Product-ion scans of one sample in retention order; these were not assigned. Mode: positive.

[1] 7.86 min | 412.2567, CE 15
105.070 ; intensité 20
123.040 ; intensité 26
130.878 ; intensité 24
133.064 ; intensité 16
157.003 ; intensité 14
162.083 ; intensité 22
175.811 ; intensité 21
201.043 ; intensité 14
202.114 ; intensité 19
254.205 ; intensité 17
271.200 ; intensité 17
273.342 ; intensité 17
306.191 ; intensité 16
337.144 ; intensité 15
347.331 ; intensité 17
380.096 ; intensité 28
389.016 ; intensité 17
412.257 ; intensité 100

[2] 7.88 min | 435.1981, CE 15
124.007 ; intensité 36
184.894 ; intensité 27
186.916 ; intensité 73
193.104 ; intensité 71
199.095 ; intensité 36
229.085 ; intensité 29
262.313 ; intensité 29
273.123 ; intensité 34
311.034 ; intensité 61
311.058 ; intensité 32
333.199 ; intensité 29
342.156 ; intensité 34
368.057 ; intensité 100
382.289 ; intensité 32
389.137 ; intensité 34
390.102 ; intensité 39
392.833 ; intensité 64
419.237 ; intensité 52

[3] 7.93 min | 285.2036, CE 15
103.050 ; intensité 57
119.085 ; intensité 22
124.856 ; intensité 21
170.873 ; intensité 20
172.841 ; intensité 25
180.018 ; intensité 34
180.103 ; intensité 20
180.149 ; intensité 21
190.064 ; intensité 21
197.083 ; intensité 20
202.791 ; intensité 19
204.986 ; intensité 21
216.957 ; intensité 23
232.740 ; intensité 22
251.038 ; intensité 24
255.113 ; intensité 28
274.120 ; intensité 33
285.206 ; intensité 100

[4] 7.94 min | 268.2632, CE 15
127.008 ; intensité 86
146.072 ; intensité 40
147.032 ; intensité 97
157.176 ; intensité 62
175.973 ; intensité 83
177.083 ; intensité 63
182.920 ; intensité 46
189.088 ; intensité 63
205.136 ; intensité 71
211.098 ; intensité 51
211.237 ; intensité 54
241.144 ; intensité 40
241.195 ; intensité 49
242.181 ; intensité 69
245.948 ; intensité 83
255.215 ; intensité 43
268.265 ; intensité 100

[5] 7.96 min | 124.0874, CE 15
102.751 ; intensité 75
108.070 ; intensité 100
109.075 ; intensité 80

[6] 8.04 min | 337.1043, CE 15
104.050 ; intensité 53
132.157 ; intensité 68
137.081 ; intensité 52
137.998 ; intensité 61
139.891 ; intensité 100
149.186 ; intensité 56
159.816 ; intensité 65
181.878 ; intensité 76
192.904 ; intensité 44
207.113 ; intensité 49
227.086 ; intensité 45
255.262 ; intensité 47
276.909 ; intensité 79
285.110 ; intensité 52
287.759 ; intensité 52
291.333 ; intensité 52
308.112 ; intensité 51
337.104 ; intensité 88

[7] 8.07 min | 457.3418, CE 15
123.092 ; intensité 28
130.076 ; intensité 33
185.128 ; intensité 46
185.135 ; intensité 43
185.180 ; intensité 33
185.888 ; intensité 34
197.130 ; intensité 69
244.890 ; intensité 41
246.888 ; intensité 36
282.779 ; intensité 38
343.263 ; intensité 31
355.213 ; intensité 31
372.752 ; intensité 36
379.164 ; intensité 100
394.310 ; intensité 30
396.127 ; intensité 66
417.216 ; intensité 44
424.787 ; intensité 34

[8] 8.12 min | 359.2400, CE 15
108.887 ; intensité 1
117.132 ; intensité 1
153.867 ; intensité 1
156.106 ; intensité 1
181.054 ; intensité 1
215.925 ; intensité 1
242.044 ; intensité 2
246.951 ; intensité 1
259.050 ; intensité 1
272.846 ; intensité 1
292.070 ; intensité 1
300.955 ; intensité 1
317.836 ; intensité 1
321.919 ; intensité 1
323.762 ; intensité 1
337.299 ; intensité 1
357.712 ; intensité 1
359.239 ; intensité 100

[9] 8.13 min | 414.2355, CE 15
105.072 ; intensité 3
116.993 ; intensité 3
132.100 ; intensité 2
132.871 ; intensité 4
138.114 ; intensité 3
184.177 ; intensité 2
209.017 ; intensité 3
309.115 ; intensité 3
311.755 ; intensité 2
314.142 ; intensité 3
330.176 ; intensité 5
356.160 ; intensité 5
374.146 ; intensité 3
378.785 ; intensité 3
396.224 ; intensité 45
397.227 ; intensité 10
397.239 ; intensité 2
414.236 ; intensité 100

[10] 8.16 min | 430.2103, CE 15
158.967 ; intensité 70
202.887 ; intensité 38
207.876 ; intensité 38
250.877 ; intensité 51
256.887 ; intensité 59
265.108 ; intensité 54
272.842 ; intensité 76
282.877 ; intensité 78
289.105 ; intensité 57
315.015 ; intensité 49
317.809 ; intensité 59
317.942 ; intensité 51
325.842 ; intensité 49
328.328 ; intensité 73
391.210 ; intensité 38
393.304 ; intensité 41
396.381 ; intensité 84
430.204 ; intensité 100

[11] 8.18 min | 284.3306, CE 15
107.947 ; intensité 15
124.989 ; intensité 10
132.089 ; intensité 13
142.052 ; intensité 11
147.094 ; intensité 13
166.218 ; intensité 20
177.117 ; intensité 15
189.169 ; intensité 12
190.781 ; intensité 12
200.141 ; intensité 12
203.965 ; intensité 22
227.280 ; intensité 13
227.966 ; intensité 13
239.114 ; intensité 14
243.200 ; intensité 11
252.769 ; intensité 15
266.258 ; intensité 15
284.328 ; intensité 100

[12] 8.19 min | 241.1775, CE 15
105.069 ; intensité 22
109.040 ; intensité 18
114.956 ; intensité 20
130.078 ; intensité 31
173.107 ; intensité 29
186.105 ; intensité 18
188.083 ; intensité 31
190.064 ; intensité 100
195.119 ; intensité 32
199.096 ; intensité 20
203.976 ; intensité 35
208.089 ; intensité 26
235.912 ; intensité 28
241.176 ; intensité 49

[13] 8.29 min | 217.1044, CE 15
115.056 ; intensité 91
116.065 ; intensité 40
135.105 ; intensité 76
143.073 ; intensité 100
145.038 ; intensité 38
160.099 ; intensité 40
161.095 ; intensité 36
173.109 ; intensité 42
176.109 ; intensité 42

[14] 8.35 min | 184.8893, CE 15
101.961 ; intensité 47
106.066 ; intensité 79
146.076 ; intensité 68
154.068 ; intensité 52
156.081 ; intensité 100
159.115 ; intensité 44

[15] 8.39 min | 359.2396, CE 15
119.091 ; intensité 15
121.835 ; intensité 19
122.138 ; intensité 15
131.142 ; intensité 12
135.048 ; intensité 23
174.099 ; intensité 12
174.946 ; intensité 15
229.805 ; intensité 14
232.050 ; intensité 13
244.801 ; intensité 22
261.860 ; intensité 14
269.980 ; intensité 12
286.198 ; intensité 24
289.310 ; intensité 25
301.959 ; intensité 14
317.180 ; intensité 19
337.667 ; intensité 15
359.241 ; intensité 100

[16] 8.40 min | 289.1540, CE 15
119.086 ; intensité 78
120.012 ; intensité 33
137.062 ; intensité 30
149.111 ; intensité 35
154.051 ; intensité 39
159.093 ; intensité 33
169.058 ; intensité 33
172.842 ; intensité 42
181.847 ; intensité 46
189.075 ; intensité 37
203.039 ; intensité 30
209.174 ; intensité 44
227.883 ; intensité 100
250.740 ; intensité 31
272.740 ; intensité 59
277.246 ; intensité 44
282.081 ; intensité 50
289.154 ; intensité 43

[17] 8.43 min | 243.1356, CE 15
113.059 ; intensité 64
168.074 ; intensité 68
174.108 ; intensité 100
196.108 ; intensité 77
204.108 ; intensité 48
216.049 ; intensité 48

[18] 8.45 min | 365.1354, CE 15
106.067 ; intensité 11
112.120 ; intensité 10
128.911 ; intensité 15
141.894 ; intensité 12
145.040 ; intensité 14
163.150 ; intensité 21
184.980 ; intensité 11
185.210 ; intensité 10
210.815 ; intensité 10
214.857 ; intensité 18
271.080 ; intensité 14
336.774 ; intensité 12
339.339 ; intensité 17
341.254 ; intensité 21
341.664 ; intensité 10
350.752 ; intensité 16
361.218 ; intensité 11
365.133 ; intensité 100

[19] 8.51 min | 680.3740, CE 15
101.059 ; intensité 5
109.996 ; intensité 5
114.057 ; intensité 6
180.124 ; intensité 5
194.955 ; intensité 6
209.066 ; intensité 5
236.117 ; intensité 5
247.995 ; intensité 5
250.007 ; intensité 6
250.812 ; intensité 6
259.829 ; intensité 5
284.859 ; intensité 5
336.753 ; intensité 6
339.848 ; intensité 5
481.295 ; intensité 5
515.930 ; intensité 5
583.270 ; intensité 7
680.373 ; intensité 100

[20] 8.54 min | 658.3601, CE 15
184.888 ; intensité 11
185.973 ; intensité 8
209.153 ; intensité 13
228.848 ; intensité 21
233.076 ; intensité 26
234.095 ; intensité 9
339.110 ; intensité 8
360.230 ; intensité 8
365.133 ; intensité 15
366.140 ; intensité 8
374.738 ; intensité 11
391.759 ; intensité 11
416.111 ; intensité 8
462.756 ; intensité 14
513.171 ; intensité 15
543.234 ; intensité 17
602.728 ; intensité 8
658.359 ; intensité 100

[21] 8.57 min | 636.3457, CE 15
184.889 ; intensité 47
185.075 ; intensité 43
222.906 ; intensité 22
302.841 ; intensité 19
315.742 ; intensité 21
332.814 ; intensité 26
336.152 ; intensité 18
375.220 ; intensité 19
405.737 ; intensité 16
415.784 ; intensité 21
442.788 ; intensité 27
454.810 ; intensité 23
480.429 ; intensité 14
491.308 ; intensité 25
503.803 ; intensité 22
551.341 ; intensité 28
608.365 ; intensité 20
636.344 ; intensité 100

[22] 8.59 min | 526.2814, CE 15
102.078 ; intensité 3
148.812 ; intensité 4
184.892 ; intensité 3
267.087 ; intensité 3
271.764 ; intensité 3
273.083 ; intensité 4
291.322 ; intensité 4
298.856 ; intensité 4
339.879 ; intensité 3
353.805 ; intensité 3
372.136 ; intensité 6
376.022 ; intensité 3
382.448 ; intensité 4
412.316 ; intensité 4
428.265 ; intensité 4
451.351 ; intensité 3
503.415 ; intensité 5
526.279 ; intensité 100

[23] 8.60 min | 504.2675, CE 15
144.984 ; intensité 5
214.071 ; intensité 4
243.120 ; intensité 7
255.761 ; intensité 5
258.321 ; intensité 8
287.149 ; intensité 7
306.939 ; intensité 7
367.944 ; intensité 4
385.888 ; intensité 4
404.710 ; intensité 5
411.762 ; intensité 6
453.499 ; intensité 9
463.250 ; intensité 5
471.877 ; intensité 9
480.377 ; intensité 5
487.749 ; intensité 4
495.479 ; intensité 6
504.265 ; intensité 100

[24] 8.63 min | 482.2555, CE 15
128.952 ; intensité 33
130.063 ; intensité 28
181.085 ; intensité 41
237.017 ; intensité 33
245.007 ; intensité 47
286.844 ; intensité 36
288.150 ; intensité 39
304.858 ; intensité 39
315.178 ; intensité 48
320.198 ; intensité 31
321.215 ; intensité 55
341.304 ; intensité 28
361.180 ; intensité 44
371.075 ; intensité 48
375.197 ; intensité 35
383.183 ; intensité 35
477.525 ; intensité 40
482.255 ; intensité 100

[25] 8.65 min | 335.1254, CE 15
124.043 ; intensité 8
133.910 ; intensité 11
138.977 ; intensité 10
177.120 ; intensité 9
190.001 ; intensité 9
191.109 ; intensité 8
212.194 ; intensité 11
223.862 ; intensité 13
263.883 ; intensité 8
267.240 ; intensité 12
284.086 ; intensité 8
292.032 ; intensité 9
298.112 ; intensité 8
298.815 ; intensité 7
302.905 ; intensité 9
307.050 ; intensité 9
332.262 ; intensité 9
335.126 ; intensité 100

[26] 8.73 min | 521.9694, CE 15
178.071 ; intensité 29
184.886 ; intensité 29
208.985 ; intensité 26
228.934 ; intensité 29
233.052 ; intensité 38
244.891 ; intensité 28
298.184 ; intensité 29
302.876 ; intensité 29
313.185 ; intensité 43
349.779 ; intensité 32
351.098 ; intensité 26
359.035 ; intensité 25
383.117 ; intensité 30
405.234 ; intensité 31
440.950 ; intensité 30
451.180 ; intensité 25
454.157 ; intensité 31
521.969 ; intensité 100

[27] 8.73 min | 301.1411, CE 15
107.088 ; intensité 15
133.099 ; intensité 9
145.081 ; intensité 6
146.067 ; intensité 16
173.098 ; intensité 8
187.063 ; intensité 8
201.139 ; intensité 9
204.218 ; intensité 7
213.090 ; intensité 8
222.194 ; intensité 7
258.090 ; intensité 16
263.203 ; intensité 10
265.862 ; intensité 8
266.204 ; intensité 10
273.159 ; intensité 8
284.049 ; intensité 6
287.313 ; intensité 6
301.140 ; intensité 100

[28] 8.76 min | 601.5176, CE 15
121.099 ; intensité 6
124.121 ; intensité 5
135.117 ; intensité 8
154.968 ; intensité 6
184.889 ; intensité 6
244.873 ; intensité 6
254.143 ; intensité 9
263.235 ; intensité 6
265.250 ; intensité 8
339.291 ; intensité 8
368.180 ; intensité 5
494.826 ; intensité 6
527.477 ; intensité 7
546.494 ; intensité 11
572.844 ; intensité 7
581.021 ; intensité 9
586.898 ; intensité 6
601.520 ; intensité 100

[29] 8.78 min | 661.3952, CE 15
111.045 ; intensité 4
156.011 ; intensité 4
169.010 ; intensité 6
193.106 ; intensité 3
202.896 ; intensité 4
281.216 ; intensité 5
324.866 ; intensité 6
479.820 ; intensité 5
482.139 ; intensité 4
483.983 ; intensité 4
504.663 ; intensité 4
521.045 ; intensité 4
539.761 ; intensité 3
571.907 ; intensité 4
589.129 ; intensité 4
606.905 ; intensité 6
642.809 ; intensité 4
661.391 ; intensité 100

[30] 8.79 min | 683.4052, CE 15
208.971 ; intensité 5
256.940 ; intensité 6
272.018 ; intensité 5
308.888 ; intensité 4
327.031 ; intensité 6
330.206 ; intensité 4
335.121 ; intensité 4
354.158 ; intensité 5
356.081 ; intensité 6
367.791 ; intensité 4
391.891 ; intensité 4
422.290 ; intensité 4
507.266 ; intensité 6
557.040 ; intensité 5
592.023 ; intensité 4
636.295 ; intensité 7
640.743 ; intensité 7
683.409 ; intensité 100

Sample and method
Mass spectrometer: Waters SYNAPT G2-S
